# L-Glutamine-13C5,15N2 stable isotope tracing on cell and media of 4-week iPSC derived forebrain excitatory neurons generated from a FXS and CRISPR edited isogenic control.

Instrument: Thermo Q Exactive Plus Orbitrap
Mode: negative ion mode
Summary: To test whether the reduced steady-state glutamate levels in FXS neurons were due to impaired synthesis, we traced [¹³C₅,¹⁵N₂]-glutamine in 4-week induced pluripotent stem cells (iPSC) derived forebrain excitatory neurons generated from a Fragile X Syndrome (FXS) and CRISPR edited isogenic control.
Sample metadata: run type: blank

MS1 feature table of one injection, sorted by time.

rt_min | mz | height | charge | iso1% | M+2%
0.13 | 116.070 | 4.0e5 | - | - | -
0.18 | 91.029 | 1.7e5 | - | - | -
0.18 | 136.050 | 1.2e5 | - | - | -
0.25 | 117.927 | 1.6e5 | - | - | -
0.33 | 116.070 | 4.3e5 | - | - | -
0.33 | 115.075 | 3.3e5 | - | - | -
0.35 | 91.029 | 3.2e5 | - | - | -
0.35 | 136.050 | 1.5e5 | - | - | -
0.40 | 113.023 | 2.9e5 | - | - | -
0.45 | 130.040 | 1.6e5 | - | - | -
0.50 | 136.050 | 1.7e5 | - | - | -
0.52 | 91.029 | 4.0e5 | 1 | 7 | -
0.52 | 114.018 | 1.2e5 | - | - | -
0.52 | 165.077 | 6.0e4 | - | - | -
0.52 | 164.082 | 5.2e4 | - | - | -
0.55 | 113.023 | 2.5e5 | - | - | -
0.59 | 136.050 | 1.5e5 | - | - | -
0.62 | 131.035 | 2.7e5 | - | - | -
0.62 | 213.089 | 6.7e4 | - | - | -
0.62 | 225.089 | 5.8e4 | - | - | -
0.62 | 216.089 | 5.5e4 | - | - | -
0.62 | 133.059 | 5.2e4 | - | - | -
0.72 | 134.046 | 3.5e5 | - | - | -
0.72 | 122.975 | 1.5e5 | - | - | -
0.72 | 136.050 | 1.2e5 | - | - | -
0.74 | 116.070 | 4.1e5 | - | - | -
0.76 | 131.035 | 1.9e5 | - | - | -
0.76 | 74.023 | 1.7e5 | - | - | -
0.76 | 114.018 | 9.4e4 | - | - | -
0.76 | 165.077 | 6.3e4 | - | - | -
0.86 | 116.070 | 4.2e5 | 1 | 7 | -
0.86 | 91.021 | 2.0e5 | - | - | -
0.89 | 91.029 | 3.4e5 | - | - | -
0.89 | 136.050 | 1.6e5 | - | - | -
0.96 | 114.018 | 9.2e4 | - | - | -
1.01 | 113.023 | 2.5e5 | - | - | -
1.08 | 116.070 | 3.9e5 | - | - | -
1.10 | 136.050 | 1.4e5 | - | - | -
1.15 | 93.033 | 4.7e5 | - | - | -
1.23 | 116.070 | 4.6e5 | 1 | 7 | -
1.23 | 113.023 | 2.8e5 | - | - | -
1.27 | 136.050 | 1.2e5 | - | - | -
1.30 | 131.035 | 1.9e5 | - | - | -
1.42 | 91.029 | 3.3e5 | - | - | -
1.42 | 131.035 | 1.9e5 | - | - | -
1.57 | 116.070 | 4.4e5 | - | - | -
1.61 | 136.050 | 1.9e5 | - | - | -
1.64 | 145.051 | 5.0e5 | - | - | -
1.64 | 91.029 | 4.2e5 | - | - | -
1.64 | 131.035 | 2.8e5 | - | - | -
1.64 | 105.045 | 2.3e5 | - | - | -
1.64 | 114.018 | 1.3e5 | - | - | -
1.64 | 172.062 | 9.2e4 | - | - | -
1.64 | 149.046 | 8.4e4 | - | - | -
1.64 | 146.035 | 8.2e4 | - | - | -
1.64 | 225.089 | 6.7e4 | - | - | -
1.64 | 190.073 | 6.5e4 | - | - | -
1.64 | 184.062 | 6.3e4 | - | - | -
1.64 | 213.089 | 6.3e4 | - | - | -
1.64 | 183.067 | 6.1e4 | - | - | -
1.64 | 135.067 | 5.8e4 | - | - | -
1.64 | 203.093 | 5.5e4 | - | - | -
1.64 | 216.089 | 5.4e4 | - | - | -
1.64 | 161.082 | 5.3e4 | - | - | -
1.64 | 201.077 | 5.0e4 | - | - | -
1.74 | 136.050 | 1.6e5 | - | - | -
1.74 | 119.060 | 5.4e4 | - | - | -
1.76 | 210.078 | 5.9e4 | - | - | -
1.76 | 116.024 | 5.7e4 | - | - | -
1.78 | 91.029 | 4.1e5 | - | - | -
1.78 | 131.035 | 2.7e5 | - | - | -
1.78 | 173.046 | 8.5e4 | - | - | -
1.78 | 135.030 | 5.6e4 | - | - | -
1.78 | 200.093 | 5.2e4 | - | - | -
1.78 | 158.046 | 5.0e4 | - | - | -
1.81 | 116.070 | 4.2e5 | - | - | -
1.88 | 91.029 | 3.0e5 | - | - | -
1.88 | 114.018 | 9.5e4 | - | - | -
1.91 | 76.969 | 3.2e5 | - | - | -
1.93 | 224.027 | 1.6e5 | - | - | -
1.95 | 166.040 | 2.7e5 | - | - | -
1.95 | 149.009 | 2.6e5 | - | - | -
1.95 | 126.935 | 2.4e5 | - | - | -
1.95 | 240.058 | 2.3e5 | 1 | 8 | 9
1.95 | 314.078 | 1.7e5 | - | - | -
1.96 | 447.135 | 4.7e5 | 1 | 22 | 3
1.96 | 297.047 | 3.5e5 | - | - | -
1.96 | 315.075 | 1.1e5 | 1 | 20 | -
1.98 | 268.068 | 1.3e5 | 1 | 5 | 11
1.98 | 225.025 | 9.6e4 | - | - | -
1.98 | 298.046 | 6.3e4 | - | - | -
1.98 | 269.131 | 6.3e4 | 1 | 21 | -
1.98 | 371.066 | 6.0e4 | - | - | -
1.98 | 251.096 | 5.3e4 | 1 | 26 | -
2.00 | 136.050 | 1.2e5 | - | - | -
2.03 | 91.029 | 2.9e5 | - | - | -
2.03 | 374.245 | 2.9e5 | 1 | 27 | 2
2.05 | 199.170 | 4.7e5 | 1 | 12 | -
2.07 | 269.140 | 3.6e5 | 1 | 16 | -
2.07 | 265.108 | 2.0e5 | - | - | -
2.07 | 185.154 | 1.7e5 | - | - | -
2.07 | 207.138 | 7.3e4 | - | - | -
2.07 | 197.154 | 6.6e4 | - | - | -
2.07 | 385.166 | 5.2e4 | 1 | 27 | -
2.08 | 427.092 | 5.8e4 | - | - | -
2.10 | 211.133 | 2.2e5 | 1 | 15 | -
2.10 | 387.100 | 1.9e5 | - | - | -
2.10 | 449.100 | 5.6e4 | - | - | -
2.10 | 428.113 | 2.3e5 | 1 | 26 | -
2.10 | 539.083 | 9.7e4 | 1 | 26 | -
2.10 | 255.114 | 8.9e4 | 1 | 20 | -
2.10 | 250.054 | 8.2e4 | 1 | 12 | -
2.10 | 331.130 | 5.6e4 | 1 | 11 | -
2.12 | 236.078 | 2.8e5 | - | - | -
2.12 | 188.111 | 2.5e5 | - | - | -
2.12 | 731.244 | 2.4e5 | 1 | 41 | -
2.12 | 468.129 | 2.1e5 | 1 | 17 | -
2.12 | 158.027 | 1.5e5 | - | - | -
2.13 | 253.145 | 2.9e5 | 1 | 17 | -
2.15 | 171.138 | 4.8e5 | 1 | 11 | -
2.15 | 117.033 | 2.4e5 | - | - | -
2.15 | 209.154 | 1.8e5 | - | - | -
2.17 | 114.037 | 3.4e5 | - | - | -
2.17 | 174.055 | 7.9e4 | - | - | -
2.17 | 721.199 | 5.4e4 | - | - | -
2.22 | 689.173 | 5.3e5 | 1 | 36 | 13
2.22 | 355.074 | 3.4e5 | 1 | 18 | 6
2.22 | 171.059 | 3.4e5 | - | - | -
2.22 | 417.074 | 2.8e5 | 1 | 15 | -
2.22 | 221.081 | 2.8e5 | 1 | 12 | -
2.22 | 158.060 | 2.6e5 | - | - | -
2.22 | 193.048 | 2.3e5 | - | - | -
2.22 | 155.107 | 1.2e5 | - | - | -
2.22 | 199.133 | 7.2e4 | - | - | -
2.22 | 83.273 | 6.5e4 | - | - | -
2.22 | 71.990 | 5.2e4 | - | - | -
2.22 | 174.037 | 5.1e4 | - | - | -
2.22 | 169.122 | 5.0e4 | - | - | -
2.22 | 433.017 | 1.3e5 | 1 | 22 | -
2.22 | 282.021 | 5.7e4 | - | - | -
2.22 | 576.183 | 5.0e4 | 1 | 32 | -
2.24 | 129.055 | 1.8e5 | - | - | -
2.24 | 74.004 | 1.6e5 | - | - | -
2.24 | 396.087 | 1.1e5 | - | - | -
2.24 | 544.180 | 1.1e5 | 1 | 23 | -
2.27 | 507.057 | 1.5e5 | 1 | 32 | -
2.27 | 395.066 | 1.2e5 | 1 | 21 | -
2.27 | 141.091 | 7.8e4 | - | - | -
2.29 | 136.050 | 1.6e5 | - | - | -
2.30 | 351.033 | 2.1e5 | 1 | 21 | 3
2.31 | 307.112 | 3.8e5 | 1 | 16 | 5
2.31 | 418.068 | 9.4e4 | 1 | 22 | -
2.34 | 242.176 | 5.3e5 | 1 | 12 | -
2.34 | 188.035 | 6.9e4 | - | - | -
2.34 | 431.135 | 5.1e4 | - | - | -
2.34 | 136.039 | 5.0e4 | - | - | -
2.36 | 172.957 | 1.5e5 | - | - | -
2.36 | 229.941 | 8.7e4 | - | - | -
2.36 | 198.954 | 6.0e4 | - | - | -
2.36 | 154.946 | 5.3e4 | - | - | -
2.39 | 415.140 | 2.9e5 | 1 | 25 | 3
2.39 | 162.959 | 1.1e5 | - | - | -
2.39 | 122.966 | 5.7e4 | - | - | -
2.41 | 129.091 | 3.6e5 | 1 | 9 | -
2.41 | 185.027 | 2.5e5 | - | - | -
2.41 | 207.012 | 1.8e5 | - | - | -
2.41 | 447.130 | 8.1e4 | 1 | 25 | -
2.41 | 377.055 | 6.2e4 | - | - | -
2.41 | 258.921 | 5.0e4 | - | - | -
2.44 | 171.102 | 2.0e5 | - | - | -
2.44 | 163.039 | 1.1e5 | - | - | -
2.44 | 667.191 | 9.2e4 | 1 | 49 | -
2.44 | 394.144 | 8.8e4 | 1 | 20 | -
2.44 | 285.126 | 8.4e4 | - | - | -
2.44 | 228.160 | 7.5e4 | - | - | -
2.44 | 215.082 | 6.3e4 | - | - | -
2.44 | 463.203 | 3.3e5 | 1 | 23 | -
2.46 | 129.055 | 4.4e5 | 1 | 7 | -
2.46 | 174.055 | 3.7e5 | - | - | -
2.46 | 182.045 | 2.9e5 | - | - | -
2.46 | 190.050 | 2.4e5 | - | - | -
2.46 | 289.119 | 1.7e5 | 1 | 14 | -
2.46 | 517.160 | 8.9e4 | 1 | 27 | -
2.46 | 312.616 | 7.4e4 | 2 | 38 | -
2.46 | 215.092 | 6.8e4 | - | - | -
2.46 | 218.045 | 6.7e4 | - | - | -
2.46 | 138.055 | 6.0e4 | - | - | -
2.46 | 208.097 | 5.9e4 | - | - | -
2.46 | 155.070 | 5.5e4 | - | - | -
2.46 | 593.173 | 3.7e5 | - | - | -
2.46 | 231.589 | 2.6e5 | 2 | 25 | -
2.46 | 386.209 | 2.0e5 | 1 | 17 | -
2.46 | 626.239 | 2.0e5 | 1 | 34 | -
2.46 | 498.171 | 1.6e5 | 1 | 26 | -
2.46 | 262.579 | 1.5e5 | 2 | 20 | -
2.46 | 230.082 | 9.7e4 | 1 | 27 | -
2.46 | 490.143 | 9.6e4 | - | - | -
2.46 | 300.182 | 7.8e4 | - | - | -
2.46 | 245.129 | 6.2e4 | - | - | -
2.46 | 669.137 | 6.2e4 | - | - | -
2.46 | 660.225 | 5.9e4 | 1 | 39 | -
2.46 | 420.193 | 5.5e4 | - | - | -
2.48 | 246.103 | 4.0e5 | 2 | 30 | -
2.48 | 180.547 | 2.3e5 | - | - | -
2.48 | 248.082 | 2.2e5 | 2 | 50 | -
2.48 | 131.035 | 2.0e5 | - | - | -
2.48 | 196.097 | 2.0e5 | - | - | -
2.48 | 847.255 | 2.0e5 | - | - | -
2.48 | 158.027 | 1.6e5 | 1 | 20 | -
2.48 | 202.108 | 1.5e5 | - | - | -
2.48 | 237.091 | 1.2e5 | - | - | -
2.48 | 144.044 | 1.0e5 | - | - | -
2.48 | 521.141 | 8.8e4 | 1 | 22 | -
2.48 | 149.060 | 6.5e4 | - | - | -
2.48 | 130.065 | 6.5e4 | - | - | -
2.48 | 482.143 | 6.3e4 | 1 | 28 | -
2.48 | 236.092 | 6.3e4 | - | - | -
2.48 | 232.024 | 6.2e4 | - | - | -
2.49 | 412.155 | 3.1e5 | 1 | 21 | -
2.49 | 229.134 | 1.1e5 | - | - | -
2.49 | 268.098 | 1.0e5 | 2 | 43 | -
2.49 | 662.145 | 7.8e4 | 1 | 32 | -
2.49 | 612.223 | 6.3e4 | - | - | -
2.51 | 93.033 | 4.8e5 | - | - | -
2.51 | 352.130 | 2.5e5 | 1 | 19 | -
2.51 | 160.896 | 2.5e5 | - | - | -
2.51 | 728.127 | 2.1e5 | 1 | 37 | 13
2.51 | 227.559 | 1.1e5 | 2 | 27 | -
2.51 | 450.171 | 1.1e5 | 1 | 30 | -
2.51 | 330.569 | 9.0e4 | 2 | 27 | -
2.51 | 315.135 | 6.8e4 | 1 | 28 | -
2.51 | 206.082 | 5.9e4 | - | - | -
2.51 | 187.097 | 5.4e4 | - | - | -
2.51 | 549.132 | 1.1e5 | - | - | -
2.51 | 594.176 | 1.0e5 | - | - | -
2.53 | 91.029 | 4.7e5 | - | - | -
2.53 | 162.893 | 2.6e5 | - | - | -
2.53 | 131.035 | 2.3e5 | - | - | -
2.53 | 453.134 | 1.3e5 | 1 | 25 | -
2.53 | 196.010 | 1.3e5 | - | - | -
2.53 | 149.035 | 7.2e4 | - | - | -
2.56 | 576.151 | 2.7e5 | - | - | -
2.56 | 134.006 | 2.3e5 | - | - | -
2.56 | 164.890 | 9.6e4 | - | - | -
2.56 | 694.197 | 8.8e4 | - | - | -
2.56 | 710.174 | 5.4e4 | - | - | -
2.56 | 201.077 | 5.4e4 | - | - | -
2.58 | 120.900 | 2.5e5 | - | - | -
2.58 | 513.186 | 1.1e5 | 1 | 23 | -
2.58 | 613.081 | 5.7e4 | 1 | 43 | -
2.60 | 445.105 | 5.8e4 | - | - | -
2.65 | 180.033 | 2.1e5 | - | - | -
2.65 | 131.035 | 2.1e5 | - | - | -
2.65 | 171.011 | 5.7e4 | - | - | -
2.68 | 91.029 | 4.3e5 | - | - | -
2.68 | 149.000 | 1.2e5 | - | - | -
2.73 | 415.095 | 1.6e5 | - | - | -
2.73 | 371.059 | 4.0e5 | 1 | 21 | -
2.75 | 93.033 | 4.4e5 | - | - | -
2.75 | 172.991 | 2.5e5 | - | - | -
2.75 | 361.065 | 1.8e5 | - | - | -
2.77 | 91.029 | 4.3e5 | - | - | -
2.77 | 131.035 | 2.4e5 | - | - | -
2.77 | 305.024 | 1.1e5 | - | - | -
2.77 | 119.060 | 7.3e4 | - | - | -
2.77 | 212.093 | 6.5e4 | - | - | -
2.77 | 200.093 | 5.8e4 | - | - | -
2.77 | 214.073 | 5.3e4 | - | - | -
2.77 | 196.062 | 5.3e4 | - | - | -
2.78 | 241.073 | 7.1e4 | 1 | 27 | -
2.80 | 172.040 | 5.7e4 | - | - | -
2.82 | 356.077 | 1.4e5 | 1 | 14 | -
2.87 | 136.050 | 2.2e5 | - | - | -
2.87 | 131.035 | 2.1e5 | - | - | -
2.87 | 188.035 | 9.2e4 | - | - | -
2.87 | 135.067 | 5.0e4 | - | - | -
2.90 | 91.029 | 4.8e5 | - | - | -
2.90 | 232.119 | 3.1e5 | - | - | -
2.90 | 345.088 | 1.1e5 | 1 | 13 | -
2.90 | 94.003 | 5.1e4 | - | - | -
2.90 | 140.045 | 5.1e4 | - | - | -
2.92 | 577.154 | 7.5e4 | - | - | -
2.94 | 158.081 | 2.6e5 | - | - | -
2.94 | 98.948 | 2.0e5 | - | - | -
2.94 | 204.124 | 6.2e4 | - | - | -
2.94 | 100.945 | 6.0e4 | - | - | -
2.97 | 159.055 | 1.2e5 | - | - | -
2.97 | 132.048 | 7.0e4 | - | - | -
2.99 | 101.059 | 2.8e5 | - | - | -
2.99 | 131.035 | 2.5e5 | - | - | -
2.99 | 190.073 | 7.5e4 | - | - | -
2.99 | 217.995 | 5.2e4 | - | - | -
2.99 | 135.019 | 5.0e4 | - | - | -
3.02 | 180.015 | 5.3e4 | - | - | -
3.04 | 131.035 | 2.0e5 | - | - | -
3.06 | 889.195 | 6.6e4 | 1 | 53 | -
3.09 | 415.023 | 8.4e4 | 1 | 33 | -
3.09 | 352.041 | 6.0e4 | - | - | -
3.09 | 188.092 | 6.0e4 | - | - | -
3.11 | 121.028 | 4.4e5 | - | - | -
3.11 | 729.088 | 3.0e5 | 1 | 47 | 17
3.11 | 564.137 | 7.0e4 | - | - | -
3.11 | 391.005 | 5.2e4 | 1 | 33 | -
3.14 | 375.031 | 3.8e5 | 1 | 24 | 2
3.14 | 135.011 | 3.3e5 | - | - | -
3.14 | 649.175 | 2.7e5 | - | - | -
3.14 | 79.955 | 7.1e4 | - | - | -
3.14 | 870.214 | 6.6e4 | - | - | -
3.16 | 91.029 | 4.6e5 | - | - | -
3.16 | 353.067 | 8.7e4 | - | - | -
3.18 | 144.044 | 2.1e5 | - | - | -
3.18 | 82.945 | 1.7e5 | - | - | -
3.19 | 650.178 | 8.9e4 | 1 | 23 | -
3.21 | 84.942 | 1.1e5 | - | - | -
3.21 | 130.929 | 1.0e5 | - | - | -
3.21 | 268.098 | 5.8e4 | - | - | -
3.24 | 574.158 | 6.7e4 | - | - | -
3.26 | 93.033 | 4.6e5 | - | - | -
3.26 | 95.024 | 1.9e5 | - | - | -
3.28 | 286.089 | 1.7e5 | 2 | 30 | -
3.28 | 246.103 | 1.1e5 | 2 | 27 | -
3.28 | 275.068 | 9.4e4 | - | - | -
3.30 | 180.547 | 5.7e4 | - | - | -
3.31 | 593.173 | 2.7e5 | 1 | 29 | 9
3.33 | 172.097 | 2.0e5 | - | - | -
3.35 | 93.033 | 4.3e5 | - | - | -
3.35 | 165.077 | 3.7e5 | - | - | -
3.35 | 99.007 | 1.1e5 | - | - | -
3.35 | 176.038 | 6.1e4 | - | - | -
3.38 | 313.098 | 1.9e5 | 1 | 13 | 9
3.38 | 137.082 | 8.5e4 | - | - | -
3.38 | 203.049 | 7.7e4 | - | - | -
3.38 | 275.104 | 7.0e4 | - | - | -
3.38 | 305.078 | 1.0e5 | - | - | -
3.38 | 329.093 | 7.1e4 | - | - | -
3.40 | 139.075 | 1.4e5 | - | - | -
3.40 | 186.113 | 8.0e4 | - | - | -
3.43 | 292.061 | 2.3e5 | 1 | 12 | -
3.43 | 191.082 | 5.8e4 | - | - | -
3.45 | 122.966 | 7.7e4 | - | - | -
3.47 | 136.050 | 2.3e5 | - | - | -
3.47 | 167.979 | 1.3e5 | - | - | -
3.47 | 188.939 | 5.0e4 | - | - | -
3.50 | 261.088 | 6.1e4 | - | - | -
3.50 | 276.066 | 5.7e4 | - | - | -
3.50 | 214.035 | 5.6e4 | - | - | -
3.52 | 113.023 | 2.8e5 | - | - | -
3.55 | 157.991 | 1.3e5 | - | - | -
3.57 | 137.035 | 2.7e5 | - | - | -
3.57 | 218.103 | 2.7e5 | - | - | -
3.57 | 114.001 | 9.5e4 | - | - | -
3.60 | 198.954 | 7.1e4 | - | - | -
3.62 | 116.927 | 1.9e5 | - | - | -
3.62 | 162.959 | 1.8e5 | - | - | -
3.62 | 266.104 | 1.4e5 | - | - | -
3.62 | 228.932 | 1.1e5 | - | - | -
3.62 | 277.087 | 7.0e4 | 1 | 10 | -
3.64 | 136.050 | 2.8e5 | - | - | -
3.64 | 144.066 | 1.2e5 | - | - | -
3.64 | 93.044 | 7.2e4 | - | - | -
3.67 | 131.035 | 3.8e5 | - | - | -
3.67 | 133.991 | 1.7e5 | - | - | -
3.67 | 111.019 | 1.3e5 | - | - | -
3.67 | 156.056 | 8.0e4 | - | - | -
3.67 | 150.030 | 7.8e4 | - | - | -
3.67 | 123.019 | 7.4e4 | - | - | -
3.67 | 188.057 | 6.6e4 | - | - | -
3.67 | 191.057 | 6.5e4 | - | - | -
3.67 | 107.036 | 6.1e4 | - | - | -
3.67 | 135.030 | 6.1e4 | - | - | -
3.67 | 135.067 | 5.8e4 | - | - | -
3.67 | 162.030 | 5.5e4 | - | - | -
3.67 | 144.011 | 5.3e4 | - | - | -
3.69 | 93.033 | 4.5e5 | - | - | -
3.69 | 152.001 | 1.1e5 | - | - | -
3.69 | 206.046 | 8.2e4 | - | - | -
3.74 | 242.067 | 1.2e5 | 1 | 18 | -
3.74 | 100.021 | 9.6e4 | - | - | -
3.76 | 110.023 | 2.5e5 | - | - | -
3.76 | 155.070 | 7.2e4 | - | - | -
3.79 | 126.952 | 1.4e5 | - | - | -
3.79 | 255.089 | 8.0e4 | 1 | 7 | -
3.79 | 235.021 | 7.3e4 | - | - | -
3.79 | 283.043 | 7.2e4 | - | - | -
3.79 | 158.027 | 7.1e4 | - | - | -
3.81 | 93.033 | 4.7e5 | - | - | -
3.81 | 265.033 | 3.5e5 | - | - | -
3.81 | 164.034 | 1.2e5 | - | - | -
3.81 | 128.016 | 8.7e4 | - | - | -
3.84 | 120.056 | 4.8e5 | - | - | -
3.84 | 118.040 | 4.6e5 | 1 | 5 | -
3.84 | 131.035 | 4.5e5 | 1 | 5 | 27
3.84 | 82.028 | 3.7e5 | - | - | -
3.84 | 148.051 | 3.7e5 | - | - | -
3.84 | 105.045 | 3.6e5 | - | - | -
3.84 | 134.035 | 3.6e5 | - | - | -
3.84 | 121.051 | 3.6e5 | - | - | -
3.84 | 130.040 | 3.6e5 | - | - | -
3.84 | 171.067 | 3.5e5 | 1 | 8 | -
3.84 | 157.051 | 3.4e5 | - | - | -
